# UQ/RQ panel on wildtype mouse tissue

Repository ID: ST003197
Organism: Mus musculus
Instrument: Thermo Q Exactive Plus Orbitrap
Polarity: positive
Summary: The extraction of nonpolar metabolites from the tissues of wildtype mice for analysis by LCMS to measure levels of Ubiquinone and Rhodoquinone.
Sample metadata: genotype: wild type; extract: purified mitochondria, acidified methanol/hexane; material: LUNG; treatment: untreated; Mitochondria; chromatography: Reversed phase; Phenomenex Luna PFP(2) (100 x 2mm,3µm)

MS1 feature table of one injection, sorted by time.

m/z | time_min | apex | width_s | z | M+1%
858.664 | 8.04 | 1.6e4 | 8 | 1 | 61
814.640 | 8.04 | 1.4e4 | 21 | - | -
717.552 | 8.04 | 1.4e4 | 8 | - | -
939.720 | 8.04 | 2.1e4 | 3 | - | -
953.725 | 8.04 | 1.7e4 | 11 | - | -
917.843 | 8.04 | 1.6e4 | 3 | - | -
792.587 | 8.05 | 2.2e4 | 3 | - | -
697.655 | 8.05 | 3.5e4 | 21 | - | -
748.547 | 8.05 | 1.9e4 | 2 | - | -
633.639 | 8.05 | 1.8e4 | 32 | - | -
648.472 | 8.05 | 1.4e4 | 2 | - | -
614.487 | 8.05 | 3.1e4 | 27 | - | -
872.746 | 8.05 | 1.7e4 | 1 | - | -
941.715 | 8.05 | 1.6e4 | 2 | - | -
677.481 | 8.06 | 1.7e4 | 14 | - | -
682.632 | 8.06 | 1.5e4 | 11 | - | -
811.561 | 8.06 | 1.4e4 | 5 | - | -
640.592 | 8.06 | 3.9e4 | 45 | - | -
938.741 | 8.06 | 2.3e4 | 3 | - | -
686.532 | 8.06 | 2.0e4 | 1 | - | -
896.744 | 8.06 | 5.4e4 | 2 | - | -
721.499 | 8.06 | 1.7e4 | 8 | - | -
891.839 | 8.06 | 2.7e4 | 4 | - | -
639.606 | 8.06 | 2.2e4 | 19 | - | -
907.799 | 8.06 | 1.5e4 | 4 | - | -
853.729 | 8.07 | 1.4e4 | 3 | - | -
774.581 | 8.07 | 1.5e4 | 9 | - | -
864.804 | 8.07 | 3.1e4 | 11 | - | -
601.479 | 8.07 | 1.7e4 | 2 | - | -
927.726 | 8.07 | 1.5e4 | 2 | - | -
887.716 | 8.07 | 1.4e4 | 3 | - | -
667.644 | 8.07 | 2.3e4 | 11 | - | -
669.420 | 8.07 | 2.0e4 | 1 | - | -
879.618 | 8.08 | 3.0e4 | 3 | - | -
601.468 | 8.08 | 1.8e4 | 13 | - | -
928.702 | 8.08 | 1.4e4 | 1 | - | -
896.737 | 8.08 | 5.6e4 | 2 | - | -
869.722 | 8.08 | 5.0e4 | 4 | - | -
610.613 | 8.08 | 4.8e4 | 33 | - | -
885.715 | 8.08 | 4.1e4 | 12 | 1 | 63
870.741 | 8.08 | 3.3e4 | 6 | - | -
773.446 | 8.08 | 3.2e4 | 1 | 1 | 41
913.725 | 8.08 | 3.0e4 | 2 | - | -
909.687 | 8.08 | 2.9e4 | 11 | 1 | 68
867.688 | 8.08 | 2.8e4 | 1 | - | -
920.710 | 8.08 | 2.7e4 | 23 | - | -
935.704 | 8.08 | 2.4e4 | 23 | 1 | 50
917.680 | 8.08 | 2.3e4 | 8 | - | -
661.505 | 8.08 | 2.2e4 | 12 | - | -
938.753 | 8.08 | 2.1e4 | 2 | - | -
943.715 | 8.08 | 2.0e4 | 6 | - | -
751.525 | 8.08 | 1.9e4 | 2 | - | -
925.754 | 8.08 | 1.8e4 | 4 | 1 | 61
677.479 | 8.08 | 1.7e4 | 2 | - | -
946.718 | 8.08 | 1.5e4 | 24 | 1 | 59
700.549 | 8.08 | 1.4e4 | 2 | - | -
879.603 | 8.08 | 2.7e4 | 8 | - | -
689.527 | 8.08 | 1.7e4 | 6 | - | -
700.559 | 8.08 | 1.6e4 | 10 | - | -
666.640 | 8.09 | 4.8e4 | 23 | - | -
773.435 | 8.09 | 3.5e4 | 16 | - | -
611.616 | 8.09 | 2.5e4 | 70 | - | -
730.560 | 8.09 | 2.3e4 | 15 | - | -
883.672 | 8.09 | 2.3e4 | 9 | - | -
835.570 | 8.09 | 1.8e4 | 4 | - | -
614.493 | 8.09 | 2.3e4 | 3 | - | -
792.590 | 8.09 | 2.2e4 | 3 | - | -
733.546 | 8.09 | 1.6e4 | 6 | - | -
659.517 | 8.09 | 1.6e4 | 3 | - | -
854.570 | 8.09 | 1.4e4 | 1 | - | -
931.688 | 8.09 | 1.4e4 | 3 | - | -
731.489 | 8.09 | 1.8e4 | 4 | - | -
673.531 | 8.09 | 1.5e4 | 3 | - | -
649.443 | 8.10 | 2.2e4 | 21 | - | -
730.551 | 8.10 | 2.0e4 | 2 | - | -
865.822 | 8.10 | 1.9e4 | 7 | 1 | 44
841.672 | 8.10 | 1.5e4 | 6 | - | -
872.746 | 8.10 | 1.9e4 | 2 | - | -
927.714 | 8.10 | 1.4e4 | 1 | - | -
689.536 | 8.10 | 1.4e4 | 2 | - | -
910.697 | 8.11 | 1.6e4 | 2 | - | -
677.489 | 8.11 | 1.6e4 | 1 | - | -
690.530 | 8.11 | 1.6e4 | 2 | - | -
701.412 | 8.11 | 3.3e4 | 2 | - | -
731.489 | 8.11 | 1.9e4 | 10 | - | -
855.755 | 8.11 | 1.7e4 | 5 | - | -
727.470 | 8.11 | 1.6e4 | 3 | - | -
937.722 | 8.11 | 2.5e4 | 4 | - | -
880.618 | 8.11 | 1.6e4 | 1 | - | -
891.664 | 8.11 | 1.5e4 | 2 | - | -
935.708 | 8.11 | 1.5e4 | 1 | - | -
832.646 | 8.11 | 1.4e4 | 1 | - | -
638.615 | 8.12 | 3.7e4 | 8 | - | -
913.716 | 8.12 | 2.0e4 | 2 | - | -
891.826 | 8.12 | 1.5e4 | 5 | - | -
874.796 | 8.13 | 1.9e4 | 5 | 1 | 54
601.477 | 8.13 | 1.6e4 | 2 | - | -
649.434 | 8.13 | 1.4e4 | 1 | - | -
874.788 | 8.13 | 1.7e4 | 1 | - | -
643.525 | 8.13 | 1.4e4 | 2 | - | -
